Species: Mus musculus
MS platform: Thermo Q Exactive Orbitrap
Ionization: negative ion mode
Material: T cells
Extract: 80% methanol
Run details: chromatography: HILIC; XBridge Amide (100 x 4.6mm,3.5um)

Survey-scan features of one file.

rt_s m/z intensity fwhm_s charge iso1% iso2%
361 130.0983 4.9e4 36 - - -
361 164.0789 2.9e4 19 - - -
363 171.0274 7.3e4 90 - - -
363 234.1075 2.5e4 26 - - -
363 174.0772 2.2e4 12 - - -
365 248.9731 9.4e4 24 - - -
365 130.1037 7.3e4 19 - - -
365 127.0013 6.4e4 14 - - -
365 89.0338 6.1e4 24 - - -
365 156.9975 5.2e4 31 - - -
365 357.0617 4.7e4 24 - - -
365 146.1016 3.7e4 56 - - -
365 120.8909 3.0e4 12 - - -
365 195.1138 2.9e4 43 - - -
365 78.0351 2.6e4 43 - - -
365 176.0928 2.3e4 32 - - -
365 116.0857 2.2e4 31 - - -
367 201.0254 3.3e5 36 - - -
367 217.0029 3.0e5 44 - - -
367 71.0139 2.3e5 17 - - -
367 88.9361 1.5e5 15 - - -
367 166.0179 1.1e5 17 - - -
367 121.0251 1.0e5 29 - - -
367 599.3209 6.8e4 7 - - -
367 128.9015 2.9e4 17 - - -
367 129.0951 2.3e4 56 - - -
368 136.8916 3.2e5 9 - - -
368 130.0824 3.1e5 43 - - -
368 214.0275 1.6e5 12 - - -
368 173.0042 1.4e5 12 - - -
368 135.8947 1.3e5 9 - - -
368 99.0087 9.8e4 39 - - -
368 170.8331 8.8e4 10 - - -
368 131.0929 8.3e4 34 - - -
368 188.0927 6.5e4 12 - - -
368 192.0335 6.1e4 12 - - -
368 216.0246 6.0e4 9 - - -
368 168.8362 5.2e4 7 - - -
368 132.9000 5.2e4 9 - - -
368 89.0142 4.8e4 17 - - -
